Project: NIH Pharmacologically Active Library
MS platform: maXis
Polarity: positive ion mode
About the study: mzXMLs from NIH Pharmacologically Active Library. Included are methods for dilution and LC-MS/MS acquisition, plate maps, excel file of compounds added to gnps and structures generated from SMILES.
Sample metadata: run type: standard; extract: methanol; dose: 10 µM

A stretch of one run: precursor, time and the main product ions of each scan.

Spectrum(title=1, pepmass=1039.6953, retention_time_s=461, mz_values=np.array([537.3919, 538.3964, 525.3173, 526.3090, 545.3701, 539.3988, 423.3874, 534.0967, 392.3645, 231.1568, 186.1174, 525.7121, 179.0498, 521.2675, 526.4197, 543.8651, 143.0156, 374.3197, 543.3702, 544.8517, 229.1586, 521.2993]), intensity_values=np.array([100, 29, 14, 12, 10, 6, 5, 5, 5, 5, 5, 5, 5, 5, 4, 4, 4, 4, 4, 4, 4, 4]))

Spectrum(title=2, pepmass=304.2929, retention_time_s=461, mz_values=np.array([212.2355, 286.2252, 286.1635, 157.1420, 216.1402, 249.1233, 270.1810, 91.0532, 156.0834, 287.2318, 292.1299, 213.2460, 264.1171, 304.2972, 181.0314, 202.8654, 200.7674, 243.1591, 286.1265, 178.0020, 302.2450, 230.1593]), intensity_values=np.array([100, 50, 48, 46, 40, 40, 39, 38, 37, 37, 37, 36, 36, 35, 33, 33, 31, 31, 30, 29, 27, 24]))

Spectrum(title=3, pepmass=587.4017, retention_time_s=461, mz_values=np.array([585.4659, 249.1547, 519.2555, 566.4590, 137.1268, 445.2877, 251.0402, 382.2430, 329.3268, 400.3131, 143.0238, 549.4635, 585.5192, 324.2061, 192.1447, 301.1355, 518.3677, 422.0779, 585.8600, 440.2326, 550.5184, 214.7805]), intensity_values=np.array([100, 90, 88, 84, 81, 81, 78, 78, 76, 72, 66, 66, 66, 65, 63, 63, 63, 62, 62, 60, 60, 59]))

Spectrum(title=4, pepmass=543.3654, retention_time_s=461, mz_values=np.array([541.3996, 540.3931, 541.4470, 330.1120, 329.1070, 230.9965, 291.0631, 162.9382, 164.1421, 218.9796, 181.1118, 255.0803, 111.1097, 237.0035, 497.2434, 167.0415, 217.9747, 323.1526, 203.9839, 244.1564, 180.9484, 227.1826]), intensity_values=np.array([100, 80, 71, 65, 48, 42, 39, 38, 36, 35, 34, 34, 33, 33, 33, 32, 31, 31, 31, 31, 30, 30]))

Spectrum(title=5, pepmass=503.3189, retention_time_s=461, mz_values=np.array([501.4021, 335.1443, 141.0090, 341.3232, 501.5178, 157.0971, 337.2501, 177.1585, 109.0943, 317.9959, 119.0797, 133.1012, 347.1802, 405.1583, 203.1802, 380.1445, 172.0719, 131.0883, 399.4057, 165.0077, 342.0002, 348.1823]), intensity_values=np.array([100, 74, 73, 73, 70, 69, 67, 64, 63, 63, 62, 62, 62, 62, 60, 60, 59, 56, 56, 55, 55, 55]))

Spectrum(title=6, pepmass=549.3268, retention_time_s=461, mz_values=np.array([298.3415, 133.0691, 489.3205, 167.0749, 185.1113, 417.2380, 161.0530, 467.2926, 185.0875, 299.1390, 546.3611, 266.9973, 408.9853, 535.5236, 121.1008, 438.2137, 168.0721, 542.9001, 123.0766, 159.1193, 174.0987, 225.0736]), intensity_values=np.array([100, 92, 88, 84, 81, 73, 71, 71, 70, 70, 69, 67, 67, 67, 66, 66, 64, 64, 63, 63, 63, 63]))

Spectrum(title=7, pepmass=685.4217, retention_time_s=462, mz_values=np.array([537.3895, 173.0746, 599.4612, 556.3574, 362.2414, 124.0789, 143.1252, 148.0943, 663.7740, 519.2630, 189.0862, 215.0811, 420.1622, 113.0546, 227.0446, 171.1567, 527.3380, 302.2487, 466.2175, 644.4055, 683.5335, 352.9038]), intensity_values=np.array([100, 85, 78, 68, 62, 60, 60, 60, 60, 59, 58, 56, 56, 55, 54, 53, 53, 52, 52, 52, 52, 51]))

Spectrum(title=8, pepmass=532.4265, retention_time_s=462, mz_values=np.array([143.0164, 104.9984, 491.3292, 144.0161, 529.4052, 251.0480, 133.0301, 138.0092, 363.1777, 145.0113, 303.3085, 347.3360, 517.4075, 238.1386, 161.0307, 419.2592, 90.9980, 483.3959, 139.0705, 119.0841, 142.9157, 119.0179]), intensity_values=np.array([100, 96, 40, 37, 36, 34, 31, 31, 31, 30, 29, 29, 28, 28, 27, 27, 26, 26, 26, 25, 25, 25]))

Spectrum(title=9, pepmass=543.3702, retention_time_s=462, mz_values=np.array([540.3959, 143.0156, 314.0754, 329.0652, 102.1082, 84.9740, 183.1452, 541.3924, 311.2845, 122.0959, 331.0930, 240.1270, 163.1466, 262.0445, 287.1711, 541.4537, 174.0909, 218.9972, 231.0068, 104.9984, 135.1181, 175.1456]), intensity_values=np.array([100, 75, 61, 55, 54, 49, 49, 49, 48, 47, 47, 46, 45, 45, 44, 44, 43, 43, 42, 40, 40, 40]))

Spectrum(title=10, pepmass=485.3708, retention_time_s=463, mz_values=np.array([483.3784, 147.0183, 261.1528, 159.1143, 267.9576, 262.1315, 482.4642, 252.1736, 109.8586, 453.1976, 175.1456, 234.2355, 107.0888, 482.5123, 269.1547, 315.2688, 219.8743, 483.3517, 151.1644, 163.1517, 296.1584, 329.1627]), intensity_values=np.array([100, 95, 90, 85, 84, 81, 77, 74, 71, 69, 68, 68, 66, 66, 65, 65, 63, 63, 61, 61, 61, 61]))

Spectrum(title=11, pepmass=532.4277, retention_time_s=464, mz_values=np.array([143.0153, 104.9993, 133.0311, 115.0171, 529.4136, 274.8271, 119.0863, 183.1642, 102.0660, 164.1525, 90.9999, 123.0480, 219.1991, 291.1075, 498.8029, 203.1503, 296.7241, 354.8623, 361.2158, 495.3818, 106.9955, 125.1321]), intensity_values=np.array([100, 52, 31, 23, 19, 18, 17, 17, 16, 15, 14, 14, 14, 13, 13, 13, 13, 13, 13, 13, 13, 13]))

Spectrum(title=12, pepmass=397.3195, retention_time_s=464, mz_values=np.array([186.0904, 90.9658, 135.1182, 215.1922, 161.1268, 201.1555, 215.1163, 150.0848, 252.1738, 277.1782, 122.0960, 229.1972, 313.3213, 109.1006, 147.1174, 202.1009, 358.1456, 304.2141, 323.1385, 208.1125, 283.1716, 342.3134]), intensity_values=np.array([100, 96, 95, 93, 91, 91, 91, 87, 85, 85, 84, 84, 84, 78, 78, 78, 76, 75, 75, 73, 73, 73]))

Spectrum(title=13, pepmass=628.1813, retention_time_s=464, mz_values=np.array([355.0679, 223.0598, 299.0603, 281.0480, 356.0648, 207.0284, 285.0062, 149.0466, 283.0440, 282.0507, 325.0068, 359.0373, 374.2459, 286.0156, 287.0083, 303.0350, 300.0598, 307.9052, 256.7586, 404.6940, 625.5504, 359.2439]), intensity_values=np.array([100, 79, 69, 66, 63, 45, 44, 43, 27, 26, 25, 24, 22, 22, 22, 22, 21, 20, 19, 19, 18, 18]))

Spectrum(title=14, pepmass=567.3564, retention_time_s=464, mz_values=np.array([363.2701, 157.1008, 564.3802, 219.1703, 399.1971, 563.3751, 150.8832, 251.1507, 219.2079, 542.3812, 179.1751, 365.2697, 226.9368, 310.1865, 348.1714, 565.3890, 109.1027, 141.8897, 143.0155, 549.5153, 191.0869, 564.5095]), intensity_values=np.array([100, 53, 53, 47, 31, 31, 27, 26, 25, 25, 25, 25, 24, 24, 24, 23, 23, 22, 22, 22, 22, 22]))

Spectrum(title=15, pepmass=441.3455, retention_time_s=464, mz_values=np.array([441.3479, 229.1671, 203.1832, 127.1081, 337.1809, 244.1504, 249.1707, 261.7258, 153.0621, 220.1313, 341.1103, 203.1606, 111.0825, 163.0704, 213.1382, 358.3541, 139.0331, 200.1560, 242.1331, 399.0680, 91.0550, 147.1126]), intensity_values=np.array([100, 44, 40, 37, 36, 34, 34, 34, 34, 34, 34, 32, 31, 31, 31, 31, 29, 29, 29, 29, 28, 27]))

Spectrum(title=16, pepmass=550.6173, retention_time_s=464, mz_values=np.array([267.0528, 339.0548, 417.3400, 117.0921, 548.3494, 123.0899, 497.2538, 383.1544, 95.0057, 155.0632, 184.8922, 411.1339, 189.1219, 414.7417, 298.3595, 512.3721, 138.9791, 231.1782, 284.3048, 378.1915, 480.3771, 495.3903]), intensity_values=np.array([100, 95, 94, 92, 81, 79, 78, 76, 75, 71, 71, 71, 70, 70, 68, 68, 63, 63, 63, 62, 62, 62]))

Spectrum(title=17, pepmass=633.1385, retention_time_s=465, mz_values=np.array([633.1479, 225.0398, 283.0536, 266.9976, 630.4108, 358.0767, 357.0582, 300.0624, 591.4612, 285.0070, 301.0576, 299.0635, 226.0410, 281.0521, 463.1203, 625.5781, 565.1860, 341.0331, 109.1006, 227.0655, 520.3187, 149.0527]), intensity_values=np.array([100, 29, 26, 24, 21, 20, 17, 17, 16, 15, 15, 13, 13, 12, 12, 12, 12, 11, 11, 11, 11, 11]))

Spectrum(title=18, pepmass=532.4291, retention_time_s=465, mz_values=np.array([143.0159, 144.0173, 115.0212, 529.3906, 101.0591, 106.0310, 495.2974, 155.0731, 529.4332, 495.3683, 122.0982, 137.0710, 255.2109, 248.1475, 104.9985, 147.1126, 274.1808, 279.0835, 329.2027, 491.3364, 65.8928, 326.3200]), intensity_values=np.array([100, 51, 41, 38, 35, 34, 34, 31, 31, 31, 30, 30, 30, 29, 28, 28, 28, 28, 28, 28, 27, 27]))

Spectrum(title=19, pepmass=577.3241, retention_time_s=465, mz_values=np.array([240.9560, 409.1471, 242.9519, 411.1534, 170.9371, 168.9341, 241.9677, 224.9439, 519.2069, 186.9456, 265.0530, 222.9582, 349.3014, 375.1013, 116.0169, 126.9332, 575.3502, 283.2252, 331.0507, 574.5510, 373.3917, 544.2928]), intensity_values=np.array([100, 49, 36, 36, 29, 24, 23, 22, 21, 19, 19, 19, 19, 19, 18, 18, 17, 17, 17, 17, 16, 16]))

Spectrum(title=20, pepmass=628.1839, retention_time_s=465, mz_values=np.array([225.0433, 355.0668, 285.0063, 299.0599, 281.0472, 223.0610, 356.0690, 266.9964, 359.0269, 149.0414, 207.0294, 360.0339, 371.0988, 282.0565, 373.0994, 240.9700, 226.0430, 268.0009, 625.4018, 284.8488, 205.1200, 378.1722]), intensity_values=np.array([100, 74, 72, 72, 67, 65, 55, 54, 48, 35, 33, 33, 32, 31, 27, 27, 25, 25, 24, 23, 22, 21]))

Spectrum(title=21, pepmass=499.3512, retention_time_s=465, mz_values=np.array([497.3133, 497.2802, 497.3958, 317.3152, 226.0801, 427.3039, 336.6585, 369.2061, 124.0857, 128.8306, 175.1431, 497.8122, 201.1598, 297.2558, 497.3602, 95.0814, 111.0804, 339.2418, 357.1307, 135.1020, 496.4187, 186.0823]), intensity_values=np.array([100, 95, 87, 68, 64, 60, 56, 54, 52, 52, 52, 52, 51, 51, 51, 50, 50, 50, 50, 49, 49, 48]))

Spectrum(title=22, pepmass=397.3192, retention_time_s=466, mz_values=np.array([173.1416, 194.2391, 131.0609, 290.2015, 138.9932, 203.0755, 293.2714, 314.0969, 179.1565, 228.1077, 226.1190, 139.1528, 317.2018, 190.1141, 312.3181, 108.0884, 282.1953, 184.1244, 352.2538, 128.8532, 313.3354, 330.7791]), intensity_values=np.array([100, 96, 95, 89, 84, 82, 82, 82, 80, 79, 75, 73, 71, 70, 70, 68, 68, 66, 64, 63, 63, 63]))

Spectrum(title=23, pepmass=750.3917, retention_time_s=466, mz_values=np.array([709.3754, 710.3828, 711.3757, 693.3455, 712.3770, 546.3751, 172.0251, 693.4152, 489.1945, 537.3980, 117.0900, 447.1801, 387.2032, 637.6936, 220.1756, 670.4836, 219.0960, 631.4255, 681.5114, 49.0154, 346.1763, 524.7046]), intensity_values=np.array([100, 72, 58, 26, 21, 13, 12, 12, 12, 12, 11, 11, 11, 11, 11, 10, 10, 10, 10, 10, 10, 10]))

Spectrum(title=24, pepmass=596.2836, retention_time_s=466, mz_values=np.array([596.2891, 497.2756, 498.2943, 593.4715, 122.1052, 298.3375, 509.2633, 403.1617, 429.7510, 538.3853, 140.1476, 330.3301, 589.3871, 239.0918, 515.4535, 431.3741, 441.2121, 592.8908, 115.0591, 242.9574, 285.2484, 311.1230]), intensity_values=np.array([100, 9, 7, 6, 5, 5, 5, 5, 5, 5, 4, 4, 4, 4, 4, 4, 4, 4, 4, 4, 4, 4]))

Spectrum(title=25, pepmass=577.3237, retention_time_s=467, mz_values=np.array([240.9601, 116.0155, 537.3093, 445.2021, 242.9537, 446.1940, 544.2609, 305.0747, 409.1476, 147.1167, 411.1514, 168.9351, 242.9931, 361.1371, 487.2105, 348.1842, 162.9636, 117.0705, 467.3055, 347.1635, 543.2653, 306.0762]), intensity_values=np.array([100, 69, 66, 44, 38, 36, 34, 33, 33, 32, 29, 26, 26, 25, 25, 25, 23, 22, 22, 20, 20, 20]))

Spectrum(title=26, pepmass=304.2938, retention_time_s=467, mz_values=np.array([212.2332, 121.1039, 189.1577, 174.1303, 143.0759, 227.1496, 134.0974, 91.0549, 193.1641, 248.1473, 288.1501, 110.0381, 121.0842, 235.1503, 258.1233, 274.1608, 197.8843, 213.2490, 246.1135, 184.1135, 212.2010, 261.8835]), intensity_values=np.array([100, 35, 34, 32, 31, 30, 29, 28, 28, 27, 27, 26, 26, 26, 26, 25, 24, 22, 22, 22, 20, 19]))

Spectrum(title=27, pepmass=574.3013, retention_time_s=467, mz_values=np.array([116.0152, 537.3115, 409.1400, 445.1930, 543.2610, 368.1537, 347.1740, 240.9565, 259.1624, 305.0754, 361.1394, 168.9377, 242.9838, 109.1005, 299.0495, 189.1640, 249.0115, 571.4162, 235.0493, 174.0961, 143.0204, 375.0649]), intensity_values=np.array([100, 47, 40, 37, 37, 33, 30, 27, 25, 24, 24, 24, 23, 22, 22, 20, 18, 18, 18, 16, 16, 16]))

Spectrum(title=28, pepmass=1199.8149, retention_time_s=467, mz_values=np.array([537.3939, 685.4279, 538.3986, 686.4343, 539.3986, 538.2869, 537.3036, 537.4739, 687.4838, 538.3215, 683.4295, 376.3162, 190.9712, 432.3627, 765.7724, 265.9674, 536.2748, 683.4920, 302.1934, 472.8032]), intensity_values=np.array([100, 23, 19, 17, 16, 5, 4, 4, 4, 3, 3, 3, 3, 3, 3, 3, 3, 3, 3, 3]))

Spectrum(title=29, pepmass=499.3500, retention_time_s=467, mz_values=np.array([499.3575, 497.3262, 428.1433, 496.3542, 369.2011, 292.3039, 93.8838, 107.0829, 186.1174, 147.1028, 168.0953, 213.1618, 261.1335, 497.2885, 146.0931, 428.7984, 105.0678, 112.0853, 497.4778, 194.0504, 481.3807, 122.0928]), intensity_values=np.array([100, 56, 48, 48, 46, 44, 43, 43, 43, 39, 39, 38, 38, 38, 37, 37, 35, 35, 35, 35, 35, 34]))

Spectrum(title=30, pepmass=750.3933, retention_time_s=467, mz_values=np.array([709.3740, 710.3753, 711.3802, 694.3551, 712.3649, 537.3846, 387.2075, 697.3458, 748.4862, 563.3180, 510.0946, 653.3542, 519.2291, 693.3568, 251.0907, 596.2881, 688.4966, 654.1889, 195.0248, 269.0894, 709.2486, 489.1589]), intensity_values=np.array([100, 44, 40, 19, 17, 17, 17, 14, 13, 12, 12, 12, 12, 11, 11, 10, 10, 10, 10, 10, 9, 9]))

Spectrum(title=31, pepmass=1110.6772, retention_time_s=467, mz_values=np.array([596.2923, 597.2965, 598.2996, 537.3954, 537.3083, 498.2833]), intensity_values=np.array([100, 45, 15, 6, 5, 3]))

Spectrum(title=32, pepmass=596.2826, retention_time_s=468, mz_values=np.array([497.2734, 496.2851, 184.8975, 272.1442, 215.1686, 303.1282, 309.1265, 100.0749, 312.3177, 119.0927, 538.4062, 137.9952, 550.3643, 145.1012, 142.0651, 143.0847, 481.3413, 187.1507, 199.0198, 318.9692, 226.9456, 234.0893]), intensity_values=np.array([100, 60, 55, 55, 52, 50, 50, 49, 49, 48, 48, 45, 44, 42, 41, 41, 41, 40, 40, 40, 39, 39]))

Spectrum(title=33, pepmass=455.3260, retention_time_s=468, mz_values=np.array([455.3305, 396.2100, 113.1054, 171.1177, 142.9823, 192.0178, 198.1391, 315.1592, 409.3154, 301.1873, 215.0811, 163.1079, 407.0555, 408.0158, 452.4169, 198.0859, 224.0554, 339.9090, 415.2076, 396.9948, 448.1988, 363.9633]), intensity_values=np.array([100, 50, 45, 43, 38, 37, 35, 35, 35, 34, 32, 31, 31, 31, 31, 30, 30, 30, 30, 29, 29, 29]))

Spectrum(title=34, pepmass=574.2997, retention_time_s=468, mz_values=np.array([537.3091, 240.9606, 116.0168, 168.9366, 403.2083, 291.0780, 324.9512, 572.5988, 290.2792, 139.1456, 571.7152, 404.1973, 193.0839, 218.0746, 147.1173, 168.1288, 361.1352, 445.1957, 500.2972, 509.4294, 67.8884, 430.2627]), intensity_values=np.array([100, 75, 40, 34, 34, 33, 31, 30, 29, 27, 27, 26, 25, 25, 25, 25, 25, 25, 24, 23, 23, 23]))

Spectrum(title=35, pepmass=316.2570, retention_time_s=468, mz_values=np.array([301.2387, 300.2355, 262.0525, 286.2137, 260.0552, 230.1537, 106.9305, 170.1012, 269.8931, 105.0433, 107.0441, 95.0930, 172.1059, 175.1034, 257.1284, 200.1389, 258.1827, 261.0536, 160.0773, 247.1877, 174.1028, 154.0149]), intensity_values=np.array([100, 89, 66, 54, 50, 39, 37, 37, 37, 36, 34, 34, 34, 34, 34, 33, 33, 33, 32, 32, 32, 31]))

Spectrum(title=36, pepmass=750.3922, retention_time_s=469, mz_values=np.array([711.3733, 693.3096, 709.3680, 712.3878, 747.4972, 562.3782, 710.3821, 210.1243, 387.2176, 655.3245, 292.0146, 530.3406, 537.4553, 233.0966, 367.2552, 539.4089, 351.7045, 475.2559, 620.1481, 684.4131, 688.5057, 689.5413]), intensity_values=np.array([100, 74, 67, 65, 61, 57, 53, 50, 49, 48, 46, 45, 44, 43, 43, 43, 42, 40, 38, 38, 38, 38]))

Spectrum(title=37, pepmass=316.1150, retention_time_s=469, mz_values=np.array([260.0579, 197.0827, 107.0474, 119.0836, 301.2387, 300.0851, 135.1181, 121.0671, 154.0150, 105.0677, 273.0625, 196.0766, 286.0659, 272.0544, 180.0781, 135.0792, 302.0909, 301.2650, 126.0088, 142.0248, 230.1531, 208.1267]), intensity_values=np.array([100, 55, 48, 44, 44, 38, 37, 36, 35, 35, 34, 33, 33, 33, 31, 31, 30, 27, 27, 27, 27, 25]))

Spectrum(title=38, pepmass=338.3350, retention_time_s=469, mz_values=np.array([135.1112, 167.1496, 189.1464, 114.0855, 136.1194, 151.9264, 119.0884, 181.1627, 276.1814, 240.1548, 151.1473, 123.1141, 177.1689, 296.3365, 97.0615, 262.0445, 107.0870, 125.1321, 193.0673, 209.9541, 128.0500, 185.8894]), intensity_values=np.array([100, 53, 50, 48, 46, 46, 44, 41, 41, 41, 40, 38, 36, 35, 34, 34, 33, 33, 32, 31, 30, 26]))

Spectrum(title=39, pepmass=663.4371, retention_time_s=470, mz_values=np.array([495.2638, 439.2017, 327.0851, 251.0426, 608.3823, 495.3005, 661.5658, 179.1857, 203.2257, 502.3651, 227.0926, 556.2166, 495.4476, 660.8851, 537.3920, 551.0884, 552.3231, 608.4714, 217.1263, 386.1834, 404.4215, 663.4388]), intensity_values=np.array([100, 82, 55, 53, 53, 44, 39, 37, 37, 36, 35, 34, 34, 34, 33, 33, 33, 31, 31, 29, 29, 28]))

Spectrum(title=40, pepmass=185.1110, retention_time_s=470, mz_values=np.array([170.0828, 117.9789, 126.9694, 172.1294, 152.0467, 155.0634, 129.0633, 116.9714, 98.9591, 140.0440, 137.1501, 171.0839, 146.0594, 160.8691, 157.0348]), intensity_values=np.array([100, 76, 55, 55, 54, 54, 52, 49, 35, 31, 29, 29, 27, 21, 8]))

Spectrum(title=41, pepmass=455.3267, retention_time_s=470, mz_values=np.array([190.0192, 390.0495, 452.4141, 162.9941, 347.1580, 239.1934, 206.0244, 271.2421, 357.0313, 181.9968, 206.0501, 256.1974, 229.9178, 171.1177, 193.9949, 205.1939, 209.0294, 215.8466, 389.0033, 81.0821, 208.0033, 344.0499]), intensity_values=np.array([100, 74, 71, 70, 70, 60, 53, 53, 52, 51, 51, 51, 49, 48, 48, 48, 48, 48, 47, 46, 46, 46]))

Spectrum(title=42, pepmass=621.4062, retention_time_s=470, mz_values=np.array([621.4110, 579.3298, 411.1377, 240.9605, 242.9615, 393.9669, 392.9956, 581.3115, 330.1059, 411.2507, 602.5012, 573.3488, 578.3536, 142.0438, 619.4742, 467.1851, 597.4211, 619.3801, 168.9376, 340.3018, 538.4064, 580.3330]), intensity_values=np.array([100, 68, 31, 30, 30, 30, 29, 29, 28, 28, 28, 28, 28, 27, 27, 26, 26, 26, 24, 23, 23, 23]))

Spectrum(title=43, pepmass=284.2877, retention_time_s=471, mz_values=np.array([135.1204, 184.1117, 185.1226, 145.1060, 152.0491, 282.2142, 133.0668, 171.0995, 266.1882, 182.0989, 196.1136, 196.9698, 240.0962, 192.8738, 194.1086, 218.8573, 184.8894, 210.8809, 250.2115, 159.0993, 212.1372, 189.1656]), intensity_values=np.array([100, 82, 78, 67, 67, 67, 63, 63, 63, 62, 58, 53, 50, 49, 47, 45, 43, 42, 42, 38, 36, 30]))

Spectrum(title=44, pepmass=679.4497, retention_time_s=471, mz_values=np.array([495.2625, 679.4525, 677.4324, 608.3889, 551.3309, 343.0538, 677.4987, 497.2746, 510.2879, 510.3329, 511.2415, 618.4120, 633.7034, 607.4084, 327.0752, 461.4680, 281.2855, 553.3288, 387.9926, 670.8387, 677.3397, 201.1596]), intensity_values=np.array([100, 79, 51, 49, 44, 43, 43, 42, 38, 37, 37, 34, 33, 33, 32, 31, 30, 29, 28, 28, 27, 27]))

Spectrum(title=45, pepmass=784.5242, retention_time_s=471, mz_values=np.array([122.0942, 106.0617, 495.2569, 124.0836, 106.9861, 551.2941, 162.9306, 649.5645, 98.0720, 780.5325, 713.9475, 123.1097, 123.0887, 551.3372, 731.4226, 495.3324, 559.4462, 295.0873, 407.2002, 532.2998, 383.1425, 405.2986]), intensity_values=np.array([100, 47, 47, 43, 36, 33, 32, 29, 29, 28, 27, 27, 26, 26, 26, 26, 26, 25, 25, 25, 24, 24]))

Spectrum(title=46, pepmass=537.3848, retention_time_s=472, mz_values=np.array([286.9845, 535.3843, 497.3456, 276.8467, 514.3560, 347.3212, 184.8813, 207.0227, 133.0898, 195.9376, 243.0009, 257.1604, 272.9493, 308.1739, 339.2415, 274.8071, 368.2477, 497.3812, 534.3176, 235.0008, 442.7964, 498.3759]), intensity_values=np.array([100, 79, 63, 60, 56, 54, 53, 53, 49, 49, 49, 49, 49, 49, 49, 48, 48, 48, 48, 47, 47, 47]))

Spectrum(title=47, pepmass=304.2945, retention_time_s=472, mz_values=np.array([212.2357, 286.2156, 74.0646, 290.1402, 302.2563, 151.0249, 91.0550, 242.1112, 248.1034, 168.0179, 304.2976, 276.1418, 121.0842, 157.0977, 288.2143, 174.0988, 271.1864, 152.9733, 164.1039, 204.1859, 262.1412, 197.1207]), intensity_values=np.array([100, 51, 34, 34, 33, 32, 31, 28, 28, 25, 25, 24, 23, 23, 23, 23, 23, 22, 21, 21, 20, 18]))

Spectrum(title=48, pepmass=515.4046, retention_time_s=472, mz_values=np.array([513.3991, 173.1337, 115.0216, 239.8002, 135.1135, 147.1149, 148.1161, 188.1432, 144.0171, 283.2350, 243.7896, 345.1140, 351.2121, 107.0891, 121.0951, 128.9525, 347.1877, 390.1952, 371.2061, 376.2545, 512.3718, 143.0142]), intensity_values=np.array([100, 81, 80, 79, 75, 71, 69, 68, 65, 63, 61, 61, 61, 59, 59, 59, 59, 59, 57, 57, 57, 55]))

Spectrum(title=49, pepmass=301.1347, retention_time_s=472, mz_values=np.array([286.2172, 238.9595, 100.0391, 198.1290, 244.2155, 287.2386, 108.0842, 166.8255, 183.0859, 185.1170, 171.0997, 241.1335, 166.9746, 203.1250, 212.1481, 216.9416, 95.0833, 197.1039, 202.8768, 153.0743, 178.0949, 91.0550]), intensity_values=np.array([100, 51, 49, 47, 45, 44, 43, 43, 43, 43, 42, 42, 41, 41, 41, 40, 39, 37, 37, 36, 36, 35]))

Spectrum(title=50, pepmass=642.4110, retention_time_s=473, mz_values=np.array([642.4193, 477.3221, 377.2319, 563.3747, 477.2780, 317.2369, 500.2394, 222.0786, 425.3104, 161.0560, 545.2308, 311.3021, 145.0652, 187.1126, 262.1476, 513.3634, 472.2450, 547.8458, 166.0834, 224.1001, 414.2541, 511.7367]), intensity_values=np.array([100, 19, 16, 15, 14, 14, 13, 13, 13, 13, 13, 12, 12, 12, 12, 12, 12, 12, 11, 11, 11, 11]))

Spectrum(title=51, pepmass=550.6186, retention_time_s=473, mz_values=np.array([550.6236, 298.3463, 512.3898, 458.7271, 417.6569, 548.5169, 507.8629, 434.4594, 548.5935, 489.2337, 535.4547, 253.1893, 228.1286, 510.4096, 315.3007, 164.1422, 249.1265, 273.1006, 300.3589, 155.0581, 299.3515, 327.2912]), intensity_values=np.array([100, 70, 36, 34, 33, 33, 31, 28, 27, 26, 26, 25, 25, 25, 24, 24, 23, 23, 23, 22, 22, 22]))

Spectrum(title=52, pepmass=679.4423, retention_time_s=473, mz_values=np.array([495.2647, 607.3848, 551.3290, 552.3340, 496.2586, 677.4515, 439.2026, 537.3936, 677.4025, 383.1347, 497.2793, 663.4427, 327.0829, 310.1793, 608.3837, 624.2640, 526.3102, 677.5624, 535.7771, 568.3698, 676.9045, 353.1768]), intensity_values=np.array([100, 61, 54, 54, 44, 43, 42, 41, 38, 33, 26, 26, 25, 23, 23, 22, 21, 20, 20, 20, 20, 20]))

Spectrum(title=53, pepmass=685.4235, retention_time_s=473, mz_values=np.array([685.4333, 629.3723, 552.3285, 683.4254, 672.0354, 608.3979, 379.2332, 157.1022, 308.1073, 497.2633, 668.2226, 679.6002, 306.1334, 451.4707, 604.4327, 171.0579, 555.1377, 324.1302, 627.6110, 640.3146, 195.1555, 430.1226]), intensity_values=np.array([100, 2, 2, 1, 1, 1, 1, 1, 1, 1, 1, 1, 1, 1, 1, 1, 1, 1, 1, 1, 1, 1]))

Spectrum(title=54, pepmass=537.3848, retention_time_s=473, mz_values=np.array([369.2089, 498.2961, 495.3745, 269.8475, 166.0962, 168.9377, 297.1801, 50.0689, 122.0960, 257.9974, 318.7881, 309.2581, 482.2939, 189.1547, 236.1220, 276.1187, 534.3799, 325.2728, 406.0644, 487.4305, 123.0965, 131.0882]), intensity_values=np.array([100, 76, 73, 62, 60, 59, 58, 56, 56, 56, 56, 54, 54, 53, 53, 53, 53, 52, 52, 52, 51, 49]))

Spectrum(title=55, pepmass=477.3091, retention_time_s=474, mz_values=np.array([477.3053, 365.1941, 253.0627, 475.3129, 366.1983, 251.0470, 436.2619, 153.0528, 246.2228, 307.1755, 190.1195, 201.1625, 150.0920, 219.1401, 225.1024, 163.0653, 168.0850, 316.0717, 244.1935, 252.0568, 118.0698, 349.3012]), intensity_values=np.array([100, 71, 66, 45, 43, 42, 42, 40, 39, 38, 37, 35, 34, 34, 34, 34, 34, 34, 33, 32, 31, 30]))

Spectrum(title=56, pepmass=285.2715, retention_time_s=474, mz_values=np.array([184.1112, 212.1441, 198.1232, 187.1317, 198.1476, 214.1190, 168.0695, 257.1637, 179.0019, 210.8896, 188.0968, 257.1158, 185.1085, 196.1327, 105.1025, 135.0580, 170.0986, 226.1249, 101.0570, 186.1338, 175.1535, 215.8905]), intensity_values=np.array([100, 87, 85, 52, 52, 50, 48, 48, 46, 46, 45, 45, 44, 44, 43, 43, 43, 42, 41, 39, 38, 38]))

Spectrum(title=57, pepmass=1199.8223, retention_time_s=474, mz_values=np.array([537.3931, 685.4320, 538.3992, 686.4359, 539.3949, 1197.7548, 687.4438, 541.4362, 537.2964]), intensity_values=np.array([100, 40, 31, 21, 11, 6, 4, 3, 3]))

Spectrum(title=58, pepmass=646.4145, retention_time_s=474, mz_values=np.array([587.4103, 291.1117, 147.1135, 644.4150, 216.1463, 223.0927, 362.1539, 561.3890, 234.1523, 70.0905, 481.2760, 170.0980, 190.1250, 302.1277, 607.4164, 225.1532, 329.1628, 347.1878, 67.8934, 125.0564, 191.1033, 643.5370]), intensity_values=np.array([100, 97, 91, 68, 65, 63, 61, 58, 57, 55, 54, 51, 50, 50, 45, 44, 44, 44, 43, 43, 43, 43]))

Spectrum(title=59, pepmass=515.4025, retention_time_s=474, mz_values=np.array([513.4052, 121.1001, 488.3054, 133.0439, 512.8090, 215.1717, 105.0678, 143.0156, 340.1991, 426.7896, 191.1308, 188.1377, 191.1913, 192.1834, 513.3094, 235.0558, 273.1514, 450.2408, 305.1555, 369.2990, 214.1597, 253.2052]), intensity_values=np.array([100, 53, 42, 39, 36, 35, 34, 33, 33, 33, 32, 32, 32, 32, 32, 31, 30, 30, 29, 29, 28, 28]))

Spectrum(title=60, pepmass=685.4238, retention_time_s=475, mz_values=np.array([685.4337, 683.4249, 92.1293, 497.2653, 608.3892, 647.5204, 495.2641, 553.3163, 609.3928, 630.3723, 319.1543, 683.7889]), intensity_values=np.array([100, 2, 1, 1, 1, 1, 1, 1, 1, 1, 1, 1]))

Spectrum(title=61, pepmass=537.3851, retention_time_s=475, mz_values=np.array([535.3015, 275.1196, 369.2200, 495.3640, 289.3441, 183.0968, 122.0916, 217.1000, 151.1302, 447.1042, 274.1313, 492.2498, 306.2239, 387.2012, 493.3379, 535.3762, 125.1366, 190.0866, 236.1159, 496.4318, 497.2718, 497.3723]), intensity_values=np.array([100, 89, 85, 77, 60, 59, 57, 55, 54, 54, 52, 52, 50, 50, 50, 50, 49, 49, 49, 49, 49, 49]))

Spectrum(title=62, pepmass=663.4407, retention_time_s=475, mz_values=np.array([495.2644, 551.3246, 439.2011, 383.1378, 552.3264, 327.0768, 496.2658, 440.2062, 607.3867, 384.1432, 553.3278, 608.3936, 251.0497, 328.0735, 441.1984, 363.1768, 661.4799, 147.1170, 661.3623, 497.2643, 307.1088, 310.2285]), intensity_values=np.array([100, 66, 66, 57, 41, 35, 28, 27, 17, 17, 10, 9, 9, 9, 8, 8, 8, 7, 7, 7, 5, 5]))

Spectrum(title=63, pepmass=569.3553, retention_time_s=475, mz_values=np.array([369.1946, 567.4742, 567.3715, 258.1030, 171.1178, 566.3456, 473.3532, 226.0950, 314.1638, 528.4039, 369.2274, 117.0921, 88.9515, 95.0794, 181.1601, 329.2567, 552.4351, 526.3803, 552.3510, 357.2133, 547.4455, 155.9865]), intensity_values=np.array([100, 100, 86, 77, 72, 72, 68, 67, 64, 64, 62, 60, 59, 58, 58, 58, 56, 55, 55, 54, 54, 53]))
